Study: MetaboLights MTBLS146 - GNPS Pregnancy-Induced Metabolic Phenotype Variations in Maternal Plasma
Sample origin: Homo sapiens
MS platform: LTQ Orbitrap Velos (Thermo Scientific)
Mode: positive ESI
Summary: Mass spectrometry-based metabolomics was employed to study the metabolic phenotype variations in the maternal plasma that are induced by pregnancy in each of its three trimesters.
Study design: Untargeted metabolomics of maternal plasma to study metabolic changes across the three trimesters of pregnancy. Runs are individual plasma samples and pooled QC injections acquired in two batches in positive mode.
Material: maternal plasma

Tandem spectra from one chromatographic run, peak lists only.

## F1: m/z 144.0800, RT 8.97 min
60.9629 5 / 99.0497 40 / 100.1246 15 / 103.0708 12 / 112.1494 42 / 113.0192 7 / 114.1343 12 / 115.1011 9 /
127.0789 100 / 128.0118 3 / 130.0825 4

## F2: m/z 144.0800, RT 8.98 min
67.0964 2 / 88.0290 13 / 97.0695 10 / 101.0647 18 / 102.1238 22 / 111.0829 5 / 114.0940 2 / 116.1555 42 /
117.1353 32 / 126.1549 44 / 127.1201 100

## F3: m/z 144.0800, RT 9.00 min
58.0281 8 / 79.0947 2 / 81.0984 2 / 85.0644 10 / 89.0484 4 / 98.0853 33 / 100.0299 14 / 100.9958 28 /
102.0868 4 / 103.1375 6 / 109.1192 13 / 112.0994 62 / 114.9851 8 / 116.0718 10 / 117.1258 54 / 126.0428 41 /
127.1058 100 / 129.1543 2

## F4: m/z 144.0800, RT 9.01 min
84.0620 21 / 88.1258 5 / 98.0896 21 / 99.0849 23 / 100.1270 9 / 100.9575 20 / 102.0553 7 / 111.1000 4 /
112.1393 29 / 115.0445 9 / 116.0797 9 / 117.1090 18 / 121.9295 3 / 126.1233 21 / 127.0803 100

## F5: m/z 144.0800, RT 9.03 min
84.0850 12 / 85.1055 2 / 98.0598 21 / 99.1011 20 / 99.9545 4 / 101.0109 19 / 109.1182 4 / 111.1099 2 /
112.1021 51 / 112.9426 4 / 115.0616 7 / 116.0742 11 / 117.1398 18 / 127.0345 100 / 129.1123 6

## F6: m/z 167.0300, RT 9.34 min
81.0628 5 / 111.1159 3 / 120.1351 10 / 121.1056 14 / 123.1252 5 / 125.1131 5 / 127.0436 100 / 135.0044 68 /
136.1756 2 / 137.0477 5 / 139.0832 68 / 149.0903 34

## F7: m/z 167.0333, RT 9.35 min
81.0083 4 / 95.1042 2 / 97.1292 2 / 107.1060 5 / 111.1052 4 / 120.0831 6 / 121.0805 11 / 123.0638 5 /
125.0427 4 / 126.9831 100 / 134.9521 56 / 137.0916 3 / 139.0529 65 / 149.0388 26

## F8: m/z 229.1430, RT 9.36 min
129.1015 35 / 141.0776 4 / 147.0846 39 / 183.1785 4 / 185.0869 2 / 186.1608 2 / 187.0975 4 / 193.1217 13 /
197.0319 5 / 198.1374 3 / 201.0042 16 / 211.1213 100

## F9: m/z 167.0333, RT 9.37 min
79.0838 5 / 81.1042 6 / 97.0978 2 / 105.0507 2 / 107.1148 4 / 111.0816 2 / 121.0815 9 / 123.0930 4 /
125.1413 3 / 127.0064 100 / 134.9213 72 / 137.0158 3 / 139.0486 71 / 149.0677 29

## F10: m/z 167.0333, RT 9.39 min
79.0700 4 / 81.0536 5 / 105.0545 3 / 111.0899 3 / 120.1550 5 / 121.0942 10 / 127.0477 94 / 134.9824 100 /
137.0770 2 / 139.0644 62 / 149.0469 28

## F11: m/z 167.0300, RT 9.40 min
79.0674 3 / 81.0622 4 / 105.1265 3 / 111.1102 3 / 120.0977 6 / 123.1597 2 / 125.1553 4 / 127.0108 73 /
134.9600 100 / 137.0453 4 / 139.0632 52 / 149.0700 21

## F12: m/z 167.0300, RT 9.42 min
81.1043 3 / 105.0392 3 / 120.1394 6 / 123.1337 5 / 125.0928 3 / 127.0424 41 / 134.9502 100 / 137.0703 4 /
139.0411 31 / 149.0815 30

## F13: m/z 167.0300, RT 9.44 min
105.1372 3 / 107.1252 4 / 109.0783 3 / 121.1523 8 / 123.1393 4 / 127.0741 28 / 134.9810 100 / 137.0240 4 /
139.0904 21 / 149.1192 25

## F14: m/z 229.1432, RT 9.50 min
83.1183 5 / 101.1114 3 / 111.0542 6 / 129.1006 34 / 141.0899 5 / 147.0731 41 / 183.1041 3 / 185.1024 3 /
186.1251 2 / 187.1874 4 / 193.1101 12 / 197.0065 7 / 198.1322 2 / 201.0172 12 / 211.1246 100

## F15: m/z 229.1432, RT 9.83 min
88.1064 3 / 111.1027 7 / 129.1011 34 / 141.1092 5 / 147.0932 39 / 183.1123 5 / 185.1195 3 / 187.1541 2 /
193.1460 12 / 197.0577 8 / 199.0726 2 / 201.1159 4 / 211.1739 100 / 214.1545 2

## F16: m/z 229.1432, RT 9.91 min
111.1281 7 / 129.1021 34 / 141.1767 5 / 147.0891 43 / 183.0780 3 / 185.0591 3 / 186.1609 2 / 187.1319 3 /
193.1475 11 / 197.0522 7 / 201.1344 3 / 211.1611 100

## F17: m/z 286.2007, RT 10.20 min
85.0599 34 / 97.1349 6 / 125.1104 11 / 227.1768 100

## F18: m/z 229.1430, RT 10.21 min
111.1377 5 / 129.1037 32 / 141.1329 4 / 147.0765 42 / 173.1603 2 / 183.0401 2 / 185.0668 3 / 186.2214 3 /
187.1014 10 / 193.1724 9 / 197.1689 8 / 199.1849 3 / 201.1542 3 / 202.0875 5 / 211.1613 100 / 212.2299 2

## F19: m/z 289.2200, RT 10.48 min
85.0857 33 / 86.0748 10 / 127.1510 11 / 128.1485 10 / 229.2142 42 / 230.2102 100

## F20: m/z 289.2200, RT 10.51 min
85.0529 35 / 86.0583 11 / 127.1109 13 / 128.1392 11 / 229.1637 47 / 230.1758 100

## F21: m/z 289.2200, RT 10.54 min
85.0282 35 / 86.0077 11 / 127.1038 11 / 128.1349 10 / 145.1234 2 / 229.1624 40 / 230.1521 100 / 271.1536 3

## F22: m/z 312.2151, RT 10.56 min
91.0992 5 / 105.1389 9 / 107.1386 8 / 123.1503 14 / 133.1270 62 / 144.1141 7 / 151.1516 79 / 157.0621 14 /
199.1548 2 / 211.1252 2 / 213.2057 2 / 253.2032 100 / 266.1855 2 / 267.1801 4 / 281.1971 4 / 294.3303 6 /
295.2205 2

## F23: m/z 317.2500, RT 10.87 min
144.1341 3 / 155.1586 20 / 156.1560 4 / 257.2359 100 / 258.2135 30

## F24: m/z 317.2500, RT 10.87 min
144.1860 3 / 155.1355 22 / 156.1360 8 / 257.2071 100 / 258.2031 62

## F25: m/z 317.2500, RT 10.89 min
155.1839 23 / 156.1602 9 / 257.2563 100 / 258.2461 67

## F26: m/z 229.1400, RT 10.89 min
129.0706 40 / 141.1479 4 / 147.0476 45 / 159.1055 3 / 169.1557 5 / 173.2123 3 / 176.2005 3 / 183.1881 5 /
185.0708 4 / 186.2103 3 / 187.1562 16 / 193.0709 12 / 194.0963 4 / 197.0739 11 / 199.0588 4 / 201.1309 5 /
202.1710 4 / 211.0843 100 / 212.0680 8 / 214.1683 2

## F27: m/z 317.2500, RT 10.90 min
155.1543 20 / 156.1742 6 / 257.2481 100 / 258.2379 46

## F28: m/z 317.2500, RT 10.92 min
144.1344 2 / 155.1878 21 / 156.1879 8 / 257.2618 100 / 258.2526 57

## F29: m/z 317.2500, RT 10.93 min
144.1736 3 / 155.1538 20 / 156.1389 7 / 257.2213 100 / 258.2020 48

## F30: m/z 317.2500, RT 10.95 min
155.1914 20 / 156.1873 9 / 257.2916 100 / 258.2625 66

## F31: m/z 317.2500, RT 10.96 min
144.1440 3 / 155.1543 20 / 156.1864 8 / 257.2836 100 / 258.2404 50

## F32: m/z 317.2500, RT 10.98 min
144.1475 3 / 155.1985 23 / 257.2526 100 / 258.2803 94 / 299.2514 3

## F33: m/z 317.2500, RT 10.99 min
144.1203 2 / 155.1666 21 / 156.1767 10 / 257.2521 100 / 258.2671 79 / 271.1743 3 / 299.3277 4

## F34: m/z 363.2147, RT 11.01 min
121.1170 10 / 147.1599 4 / 171.2113 3 / 175.1442 3 / 187.1402 3 / 201.1623 3 / 207.1421 2 / 209.1573 4 /
223.2112 5 / 225.1905 5 / 227.2499 2 / 231.1685 3 / 235.2238 3 / 239.3020 6 / 241.2107 8 / 243.2155 3 /
249.2354 8 / 251.2474 8 / 263.1880 5 / 265.2372 3 / 267.2503 27 / 269.2832 15 / 273.2650 4 / 279.2734 7 /
281.2656 17 / 285.2759 6 / 287.3196 3 / 291.2975 19 / 297.3075 21 / 299.2818 6 / 309.3045 62 / 315.2780 7 /
317.2528 3 / 327.2935 100 / 335.2400 4 / 345.3182 55

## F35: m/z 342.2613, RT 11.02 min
121.1576 3 / 144.1456 2 / 157.0963 4 / 163.1781 26 / 181.1787 32 / 199.1889 3 / 283.2703 100 / 310.3735 5 /
324.3694 2

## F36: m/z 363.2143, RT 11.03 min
121.1615 10 / 147.1579 3 / 171.1354 3 / 173.1877 3 / 175.1898 3 / 187.1629 3 / 207.1757 2 / 209.1803 5 /
211.2180 3 / 215.1965 2 / 223.2163 5 / 225.2551 4 / 227.1975 3 / 231.2231 3 / 239.2896 3 / 241.2518 8 /
243.2165 4 / 249.2800 8 / 251.2448 7 / 261.2419 3 / 263.3071 5 / 267.2951 26 / 269.3103 14 / 273.3182 3 /
279.2918 9 / 281.3022 15 / 285.2846 6 / 291.2911 17 / 297.3326 21 / 299.3492 6 / 309.3232 59 / 315.3280 7 /
327.3255 100 / 335.4129 4 / 345.3309 56 / 345.9972 3

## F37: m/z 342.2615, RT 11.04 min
107.0899 2 / 121.0848 3 / 144.0959 2 / 157.0107 4 / 163.1366 24 / 181.1203 27 / 199.1630 3 / 283.2285 100 /
310.2783 4 / 324.2533 4

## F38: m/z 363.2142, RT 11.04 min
121.0952 11 / 147.1674 4 / 171.1688 4 / 173.1248 3 / 175.1516 3 / 185.1237 2 / 187.2113 3 / 201.1548 3 /
207.1876 3 / 209.1655 4 / 213.2090 2 / 223.1912 6 / 225.1821 6 / 227.1992 2 / 229.2198 2 / 231.1880 3 /
239.2737 4 / 241.2840 7 / 249.2523 8 / 251.2643 8 / 261.2299 3 / 263.2338 5 / 267.2749 27 / 269.2988 16 /
279.2925 8 / 281.3134 15 / 285.2906 5 / 287.3291 3 / 291.2873 17 / 297.3341 20 / 299.3225 5 / 309.3203 62 /
315.2981 8 / 327.3327 100 / 335.2838 3 / 345.3426 57

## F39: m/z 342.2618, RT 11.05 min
144.1878 2 / 157.0554 2 / 163.1800 20 / 181.1810 26 / 199.1773 3 / 283.2731 100 / 283.9463 3 / 324.3217 3

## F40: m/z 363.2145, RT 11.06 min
121.0904 10 / 147.1467 4 / 173.1407 3 / 175.1501 3 / 187.1901 3 / 201.1512 3 / 207.1812 3 / 209.1585 4 /
223.2096 4 / 225.2016 4 / 231.2870 3 / 239.2273 4 / 241.1970 8 / 243.2713 4 / 249.2663 10 / 251.2439 7 /
253.2563 3 / 263.2740 5 / 265.2899 2 / 267.2639 28 / 269.2821 14 / 273.2604 3 / 279.2999 9 / 281.2991 16 /
285.2966 5 / 287.3154 3 / 291.2754 18 / 297.2690 21 / 299.3214 7 / 309.2951 63 / 315.3922 8 / 317.2589 3 /
327.2806 100 / 327.8974 4 / 335.3014 4 / 345.3241 62
